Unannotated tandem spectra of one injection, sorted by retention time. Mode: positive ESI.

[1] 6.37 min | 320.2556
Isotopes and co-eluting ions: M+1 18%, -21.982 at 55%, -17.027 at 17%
Abundant [above 50% of base peak]: 320.256
Low abundance [below 15%]: 147.193 196.199 191.045 57.907

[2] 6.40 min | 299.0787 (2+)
Abundant [above 50% of base peak]: 301.059
Low abundance [below 15%]: 285.028 283.048 91.057 268.995

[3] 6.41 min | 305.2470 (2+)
Abundant [above 50% of base peak]: 287.236 64.977
Less abundant [15-50%]: 269.227 305.246 121.101 222.967 123.117 109.101
Low abundance [below 15%]: 107.085 259.243

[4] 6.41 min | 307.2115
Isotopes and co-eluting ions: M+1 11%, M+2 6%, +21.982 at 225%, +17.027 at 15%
Abundant [above 50% of base peak]: 164.920
Less abundant [15-50%]: 171.014
Low abundance [below 15%]: 239.113 153.003 144.161 103.048 227.089 56.056

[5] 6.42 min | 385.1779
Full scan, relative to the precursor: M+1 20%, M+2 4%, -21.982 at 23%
Abundant [above 50% of base peak]: 385.178
Low abundance [below 15%]: 83.085 123.042 360.265 62.982 54.029

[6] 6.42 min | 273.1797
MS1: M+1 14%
Abundant [above 50% of base peak]: 273.180
Less abundant [15-50%]: 129.017 255.174
Low abundance [below 15%]: 232.964 51.978 56.078

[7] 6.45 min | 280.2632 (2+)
Abundant [above 50% of base peak]: 245.226 95.085 109.101 81.070 263.236 280.263 83.085 69.070
Less abundant [15-50%]: 67.054 97.101

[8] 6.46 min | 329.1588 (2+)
Abundant [above 50% of base peak]: 129.018
Less abundant [15-50%]: 157.013 187.111 139.002 98.984 185.081
Low abundance [below 15%]: 268.263 57.070 61.028 111.007

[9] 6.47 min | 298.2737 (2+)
Abundant [above 50% of base peak]: 300.061
Less abundant [15-50%]: 284.030
Low abundance [below 15%]: 282.051 81.070 83.085 69.070 95.085 97.101 263.236 109.101

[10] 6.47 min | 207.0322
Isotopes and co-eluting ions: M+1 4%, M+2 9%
Abundant [above 50% of base peak]: 207.033 60.056 95.085
Less abundant [15-50%]: 102.949 147.986 141.880 114.924 133.100 62.012

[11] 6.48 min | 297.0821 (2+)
Abundant [above 50% of base peak]: 299.061
Less abundant [15-50%]: 283.030
Low abundance [below 15%]: 281.050 91.054 266.998 225.042 73.047

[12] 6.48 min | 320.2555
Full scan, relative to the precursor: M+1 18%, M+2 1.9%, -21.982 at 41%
Abundant [above 50% of base peak]: 320.255
Low abundance [below 15%]: 91.991 156.813 126.010 318.213 98.047 110.958

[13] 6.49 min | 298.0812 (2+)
Abundant [above 50% of base peak]: 300.061
Less abundant [15-50%]: 284.030
Low abundance [below 15%]: 282.050 83.085 95.085 69.070 81.070 97.101 91.054 109.101

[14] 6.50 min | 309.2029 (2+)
Abundant [above 50% of base peak]: 309.203
Low abundance [below 15%]: 109.101 59.049 164.920 64.298 111.043 123.080 62.936 60.062 52.470

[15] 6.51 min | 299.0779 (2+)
Abundant [above 50% of base peak]: 301.059
Less abundant [15-50%]: 285.027
Low abundance [below 15%]: 283.049 282.142 268.995

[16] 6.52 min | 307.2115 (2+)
Abundant [above 50% of base peak]: 164.920
Less abundant [15-50%]: 171.014
Low abundance [below 15%]: 239.112 196.837 244.714 153.003 126.321 271.895 136.740 117.211

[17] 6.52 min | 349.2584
Abundant [above 50% of base peak]: 89.060 85.101 57.070 149.023
Less abundant [15-50%]: 71.086 271.785 218.102

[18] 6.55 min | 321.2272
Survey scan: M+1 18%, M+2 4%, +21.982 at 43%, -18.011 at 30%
Abundant [above 50% of base peak]: 164.920 104.992 62.982 98.984 124.997 133.119

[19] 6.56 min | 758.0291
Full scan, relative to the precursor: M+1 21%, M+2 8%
Abundant [above 50% of base peak]: 152.192 339.725 165.855 271.877 127.125 57.940 60.015

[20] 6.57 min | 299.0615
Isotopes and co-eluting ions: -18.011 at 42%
Abundant [above 50% of base peak]: 285.028 283.049
Less abundant [15-50%]: 299.062 268.996 91.058
Low abundance [below 15%]: 227.039 73.047 267.018 97.101 164.921

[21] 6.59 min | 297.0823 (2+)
Abundant [above 50% of base peak]: 299.061
Less abundant [15-50%]: 283.030
Low abundance [below 15%]: 281.050 266.998 225.042 73.047

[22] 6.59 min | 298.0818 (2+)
Abundant [above 50% of base peak]: 300.062
Less abundant [15-50%]: 284.030
Low abundance [below 15%]: 282.051 267.999 91.057

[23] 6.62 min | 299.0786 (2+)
Abundant [above 50% of base peak]: 301.059
Less abundant [15-50%]: 285.027
Low abundance [below 15%]: 283.049 268.996 267.018 253.195

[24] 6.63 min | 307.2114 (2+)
Abundant [above 50% of base peak]: 164.920
Less abundant [15-50%]: 171.013
Low abundance [below 15%]: 149.023 239.112 176.159 84.212 146.453 129.096 224.296 57.070

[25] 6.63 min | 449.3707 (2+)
Abundant [above 50% of base peak]: 250.177
Low abundance [below 15%]: 306.851 164.921 313.158 74.071 128.331

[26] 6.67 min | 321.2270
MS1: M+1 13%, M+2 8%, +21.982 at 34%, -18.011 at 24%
Abundant [above 50% of base peak]: 98.984 273.176 182.975 270.083 266.813 155.005

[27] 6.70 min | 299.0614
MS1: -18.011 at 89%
Abundant [above 50% of base peak]: 285.027
Less abundant [15-50%]: 283.049 299.061
Low abundance [below 15%]: 268.995 227.038 164.921 73.047 91.057 62.982 53.002

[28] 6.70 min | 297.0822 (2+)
Abundant [above 50% of base peak]: 299.061
Less abundant [15-50%]: 283.030
Low abundance [below 15%]: 281.050 266.998 91.058 225.042 73.047

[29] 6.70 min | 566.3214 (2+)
Abundant [above 50% of base peak]: 104.107 507.247
Less abundant [15-50%]: 146.981 86.096
Low abundance [below 15%]: 69.033 74.700 63.599 464.691 158.080 481.796

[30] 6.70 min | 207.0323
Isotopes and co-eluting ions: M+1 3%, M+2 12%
Abundant [above 50% of base peak]: 207.032 60.056 91.054 121.145 151.029 179.115 88.994

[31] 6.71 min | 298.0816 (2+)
Abundant [above 50% of base peak]: 300.061
Low abundance [below 15%]: 284.030 282.050 268.000 91.057

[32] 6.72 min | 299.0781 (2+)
Abundant [above 50% of base peak]: 301.059
Less abundant [15-50%]: 285.027
Low abundance [below 15%]: 283.048 268.996 73.047

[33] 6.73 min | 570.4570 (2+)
Abundant [above 50% of base peak]: 89.060
Less abundant [15-50%]: 71.085 133.086 184.074 57.070 85.101
Low abundance [below 15%]: 483.486 314.997 277.590 66.125

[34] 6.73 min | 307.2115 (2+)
Abundant [above 50% of base peak]: 289.323 164.920
Less abundant [15-50%]: 149.023 271.311 171.014 259.312
Low abundance [below 15%]: 57.070 56.050 239.110 153.003

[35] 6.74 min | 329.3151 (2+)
Abundant [above 50% of base peak]: 329.315
Less abundant [15-50%]: 98.984
Low abundance [below 15%]: 164.920 255.121 208.275 177.129 129.018 264.105 187.478 166.665

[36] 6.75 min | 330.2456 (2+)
Abundant [above 50% of base peak]: 330.245 226.253
Less abundant [15-50%]: 95.085 284.240 87.026 81.070 313.219 83.085 69.070 98.984

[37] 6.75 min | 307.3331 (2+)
Abundant [above 50% of base peak]: 289.322
Less abundant [15-50%]: 164.920 259.312 271.312
Low abundance [below 15%]: 149.023 57.070 56.050 95.085 171.013 67.054

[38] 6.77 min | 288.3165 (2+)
Abundant [above 50% of base peak]: 288.316
Less abundant [15-50%]: 258.306
Low abundance [below 15%]: 270.306 56.050 106.086 88.076 95.085 69.070 81.070 121.102

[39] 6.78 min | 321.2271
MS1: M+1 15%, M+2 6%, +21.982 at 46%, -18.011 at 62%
Abundant [above 50% of base peak]: 98.984
Less abundant [15-50%]: 232.903 107.902 164.920 215.168 61.065

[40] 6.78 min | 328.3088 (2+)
Abundant [above 50% of base peak]: 328.309
Low abundance [below 15%]: 95.015 98.984 91.998 289.973 85.212 61.127 64.146 55.560 58.740

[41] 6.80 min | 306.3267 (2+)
Abundant [above 50% of base peak]: 288.316
Less abundant [15-50%]: 258.305 164.920
Low abundance [below 15%]: 270.306 56.050 171.013 81.070 67.054 121.101 93.070

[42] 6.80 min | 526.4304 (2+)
Abundant [above 50% of base peak]: 89.060 133.086
Less abundant [15-50%]: 71.085 57.070 85.101 177.112 385.273 471.222
Low abundance [below 15%]: 272.820 230.480

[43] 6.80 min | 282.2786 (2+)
Abundant [above 50% of base peak]: 300.062
Less abundant [15-50%]: 284.030 282.278
Low abundance [below 15%]: 267.998 264.268 252.268 266.020 83.085 69.070

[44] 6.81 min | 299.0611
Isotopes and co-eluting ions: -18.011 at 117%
Abundant [above 50% of base peak]: 285.027 283.048
Less abundant [15-50%]: 299.061 268.997
Low abundance [below 15%]: 227.040 91.057 73.047 164.920 152.196 267.018

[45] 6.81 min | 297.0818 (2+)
Abundant [above 50% of base peak]: 299.061
Less abundant [15-50%]: 283.030
Low abundance [below 15%]: 281.050 266.999 91.057 225.043

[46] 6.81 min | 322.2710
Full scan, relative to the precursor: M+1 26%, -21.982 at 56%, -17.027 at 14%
Abundant [above 50% of base peak]: 322.271
Low abundance [below 15%]: 68.146 164.920 147.327 215.789 82.161 77.518 85.292 57.480

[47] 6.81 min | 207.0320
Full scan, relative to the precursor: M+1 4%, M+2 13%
Abundant [above 50% of base peak]: 91.054
Less abundant [15-50%]: 129.070 207.032
Low abundance [below 15%]: 60.056 109.101

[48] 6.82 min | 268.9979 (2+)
Abundant [above 50% of base peak]: 104.992
Low abundance [below 15%]: 62.982 186.995 81.070 109.101 83.086 95.085 121.100 273.002 135.117

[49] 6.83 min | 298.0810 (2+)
Abundant [above 50% of base peak]: 300.061
Less abundant [15-50%]: 284.030
Low abundance [below 15%]: 282.051 268.000 91.057

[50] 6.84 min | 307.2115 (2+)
Abundant [above 50% of base peak]: 289.322
Less abundant [15-50%]: 259.312
Low abundance [below 15%]: 271.312 56.050 95.085 81.070 67.054 93.070 164.920 121.101

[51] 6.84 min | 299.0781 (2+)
Abundant [above 50% of base peak]: 301.059
Less abundant [15-50%]: 285.027
Low abundance [below 15%]: 283.048 268.996 227.040 73.047

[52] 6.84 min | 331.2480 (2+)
Abundant [above 50% of base peak]: 171.014
Less abundant [15-50%]: 239.113 153.003 155.019 307.210
Low abundance [below 15%]: 223.117 98.984 221.102 227.255 285.244

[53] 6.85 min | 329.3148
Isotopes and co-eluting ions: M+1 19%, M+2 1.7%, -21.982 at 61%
Abundant [above 50% of base peak]: 329.315
Low abundance [below 15%]: 98.984 191.877 287.115 54.052

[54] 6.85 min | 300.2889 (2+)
Abundant [above 50% of base peak]: 282.279 302.059
Less abundant [15-50%]: 252.268
Low abundance [below 15%]: 286.029 264.268 81.070 83.086 95.085 56.050 284.050

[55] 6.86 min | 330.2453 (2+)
Abundant [above 50% of base peak]: 330.248 226.252
Less abundant [15-50%]: 284.240 81.070 87.026 313.217 95.085 83.085
Low abundance [below 15%]: 98.984 76.021

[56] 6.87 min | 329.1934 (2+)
Abundant [above 50% of base peak]: 98.984
Less abundant [15-50%]: 123.041
Low abundance [below 15%]: 299.999 164.920 322.682 119.875 156.574 68.141 139.018 90.310

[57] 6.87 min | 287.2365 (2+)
Abundant [above 50% of base peak]: 287.236
Less abundant [15-50%]: 269.226 121.101 243.210 109.101 123.117 107.085 135.117 161.132
Low abundance [below 15%]: 119.086

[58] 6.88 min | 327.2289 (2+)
Abundant [above 50% of base peak]: 327.229
Less abundant [15-50%]: 98.984 95.016
Low abundance [below 15%]: 77.005 174.992 149.933 239.321 91.993 72.026 60.219

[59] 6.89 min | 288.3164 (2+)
Abundant [above 50% of base peak]: 288.316
Less abundant [15-50%]: 270.306 270.229 258.304
Low abundance [below 15%]: 106.086 109.101 107.085 56.049 88.075 123.117

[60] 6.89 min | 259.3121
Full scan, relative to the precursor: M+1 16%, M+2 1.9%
Abundant [above 50% of base peak]: 259.312
Less abundant [15-50%]: 56.050 95.086 69.033 67.054 81.070 129.018 103.003 110.980 101.865

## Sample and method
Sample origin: Homo sapiens
Instrument: Thermo Q Exactive Orbitrap
Run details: genotype: wild type; method: reversed phase C18, positive mode; material: lung cancer cells; treatment: 13C3 serine tracer; strain: A549; time: 24 hours
Dataset: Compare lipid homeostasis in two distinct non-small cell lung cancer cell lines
